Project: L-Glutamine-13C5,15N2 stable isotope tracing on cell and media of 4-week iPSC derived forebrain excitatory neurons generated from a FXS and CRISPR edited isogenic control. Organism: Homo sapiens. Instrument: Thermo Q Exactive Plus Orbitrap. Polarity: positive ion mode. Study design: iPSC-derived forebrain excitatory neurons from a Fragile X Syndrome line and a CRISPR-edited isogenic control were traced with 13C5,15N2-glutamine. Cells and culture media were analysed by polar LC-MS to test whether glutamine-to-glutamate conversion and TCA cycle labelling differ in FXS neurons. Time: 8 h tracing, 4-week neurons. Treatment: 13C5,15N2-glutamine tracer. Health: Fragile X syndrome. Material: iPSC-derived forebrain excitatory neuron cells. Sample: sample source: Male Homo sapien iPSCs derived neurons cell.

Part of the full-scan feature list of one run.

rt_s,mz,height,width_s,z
302,88.076,3.8e6,13,-
302,240.123,1.5e6,13,-
304,137.046,3.4e6,13,1
304,330.043,2.3e6,14,-
307,136.062,5.0e6,37,-
307,86.097,4.8e6,4,-
307,551.168,1.5e6,18,1
307,541.148,1.2e6,21,1
308,74.097,5.4e6,14,-
309,169.097,2.5e6,17,1
309,116.071,2.0e6,37,-
309,152.071,1.7e6,17,1
309,72.081,1.6e6,41,-
311,86.097,3.1e7,4,-
312,88.076,4.1e6,17,-
312,253.085,2.5e6,17,1
312,132.096,1.1e6,13,-
314,212.095,1.8e7,42,1
314,171.113,3.3e6,38,-
315,86.097,1.3e8,13,1
315,74.097,5.0e6,20,-
315,104.071,1.1e6,23,-
315,162.022,1.1e6,14,-
317,222.116,7.8e6,18,1
317,87.100,7.4e6,13,-
317,221.092,4.1e6,10,1
317,203.082,2.0e6,10,1
317,111.092,1.6e6,55,-
317,87.094,1.2e6,13,-
317,209.092,1.1e6,10,1
318,132.102,3.7e8,11,1
318,312.111,1.3e7,13,1
318,173.129,5.7e6,11,1
318,568.159,4.2e6,7,1
318,294.100,4.0e6,11,1
318,133.099,3.4e6,13,1
318,139.119,1.9e6,11,-
319,277.062,2.8e6,17,-
319,532.253,2.4e6,9,1
319,297.159,1.4e6,9,-
321,550.210,1.3e6,13,-
324,198.087,3.9e6,13,-
326,204.123,1.2e6,13,-
329,239.118,1.2e7,8,1
331,239.126,4.2e6,20,-
331,239.075,2.6e6,22,-
331,954.901,1.1e6,18,-
332,239.090,1.0e7,20,-
332,477.241,4.7e6,17,-
332,152.037,2.5e6,18,-
332,718.303,2.1e6,14,-
333,239.086,4.6e6,11,-
335,86.097,5.8e7,8,-
335,715.303,5.3e7,14,1
335,79.478,2.5e6,14,-
335,953.902,2.4e6,14,-
335,834.352,1.3e6,10,-
336,239.106,3.0e9,21,1
336,477.205,7.7e8,17,1
336,370.200,3.3e7,17,1
336,240.104,1.7e7,22,-
336,953.401,1.5e7,13,1
336,221.095,2.1e6,17,-
336,119.300,1.6e6,15,-
338,132.102,1.2e8,11,-
338,86.097,6.7e7,10,-
338,150.058,6.3e6,6,-
338,99.091,2.6e6,17,-
339,239.144,4.3e6,17,-
339,239.072,3.7e6,11,-
339,239.066,2.4e6,20,-
339,239.137,1.8e6,10,-
339,118.086,1.4e6,7,-
339,242.098,1.2e6,21,-
339,243.106,1.2e6,21,-
340,133.032,6.3e6,4,-
340,88.076,2.9e6,15,-
340,238.990,1.8e6,17,-
340,372.196,1.4e6,18,-
340,239.147,1.3e6,13,-
342,99.091,2.0e6,6,-
343,150.058,6.1e7,6,1
343,284.164,1.1e7,31,1
343,74.097,4.7e6,15,-
345,388.157,8.4e6,11,1
345,367.150,3.9e6,14,1
345,216.123,1.7e6,14,-
346,280.139,9.3e7,14,1
346,86.097,4.8e7,7,-
346,262.128,4.8e7,13,1
346,133.032,2.4e7,11,1
346,518.238,2.0e7,14,1
346,104.053,6.8e6,11,1
346,267.064,2.7e6,14,-
346,244.118,1.8e6,13,-
346,102.055,1.2e6,13,-
346,450.193,1.2e6,38,-
347,156.072,1.5e6,11,-
349,188.071,2.5e7,14,1
349,205.097,2.2e7,14,1
349,443.196,4.9e6,16,1
349,130.159,3.1e6,13,1
350,146.060,1.1e6,13,1
352,737.285,3.5e6,14,1
352,354.079,2.2e6,14,-
353,131.118,7.0e6,34,-
355,499.187,5.6e6,17,1
355,294.154,1.2e6,40,1
356,139.050,3.9e6,13,1
357,261.088,1.1e7,23,1
357,86.097,6.8e6,19,-
357,277.062,4.2e6,20,1
360,251.069,1.5e6,14,1
362,301.093,1.4e6,19,1
363,88.076,4.9e6,33,-
363,127.087,1.4e6,20,-
365,74.097,7.1e6,24,-
365,113.108,4.2e6,31,-
365,115.123,1.4e6,49,-
372,130.159,1.9e6,46,-
372,136.062,1.8e6,14,-
372,111.092,1.7e6,34,-
373,131.118,7.2e6,14,1
373,147.113,5.5e6,40,-
373,127.087,1.8e6,13,-
373,100.112,1.3e6,22,-
375,72.081,8.5e6,6,-
379,127.050,1.7e6,13,1
380,72.081,7.8e7,6,-
380,127.087,2.0e6,13,-
380,111.092,1.6e6,11,-
380,129.102,1.5e6,36,-
382,222.116,7.1e6,21,1
382,171.113,3.1e6,44,-
382,136.062,1.7e6,13,-
382,354.079,1.6e6,11,1
383,162.050,1.1e6,17,-
385,118.087,2.5e8,13,1
385,72.081,1.1e8,10,1
385,119.090,1.5e7,13,1
385,159.113,4.2e6,14,1
385,278.123,3.1e6,14,1
385,86.097,2.9e6,10,-
385,123.103,1.2e6,13,-
388,223.075,1.3e6,11,1
392,70.066,7.8e6,6,-
393,165.055,1.4e6,4,-
395,74.097,7.2e6,33,-
395,113.108,4.4e6,9,-
395,136.062,1.8e6,63,-
395,504.258,1.3e6,14,1
395,116.074,1.2e6,14,-
395,531.269,1.1e6,13,1
396,293.171,5.7e7,14,1
396,117.074,1.7e7,14,1
396,173.129,2.0e6,17,1
396,116.066,2.0e6,6,-
396,115.087,1.4e6,40,1
396,97.076,1.2e6,18,-
397,157.097,2.6e6,13,1
397,91.055,1.2e6,6,-
399,116.071,2.7e8,14,1
399,165.055,1.7e7,6,-
399,121.088,8.9e6,7,-
399,127.087,2.3e6,23,1
399,111.092,2.1e6,18,-
399,117.068,1.3e6,13,-
400,344.134,2.6e7,16,1
400,70.066,1.2e7,11,1
400,113.108,4.6e6,6,-
400,224.113,2.0e6,17,1
400,83.061,1.2e6,57,-
402,366.116,1.2e7,14,1
402,326.123,6.1e6,16,1
402,382.090,2.2e6,11,1
402,158.092,1.5e6,11,-
402,90.092,1.2e6,29,-
402,246.095,1.2e6,17,-
405,182.081,1.1e8,13,1
405,136.076,3.1e7,13,1
405,165.055,2.7e7,10,1
405,123.044,1.2e7,13,1
405,91.055,3.9e6,13,1
405,118.065,1.7e6,13,1
406,147.044,6.2e6,13,1
406,95.050,2.0e6,11,1
407,119.049,6.3e6,9,1
407,234.077,6.0e6,17,-
407,171.113,2.8e6,46,-
407,250.051,2.4e6,21,1
407,436.175,1.5e6,10,1
407,244.098,1.1e6,17,1
409,132.102,4.5e6,19,-
409,277.083,4.0e6,10,1
409,255.101,3.9e6,11,1
409,86.097,2.1e6,6,-
409,226.045,1.5e6,21,1
409,293.057,1.3e6,11,-
413,131.118,7.1e6,40,-
413,113.108,4.8e6,19,-
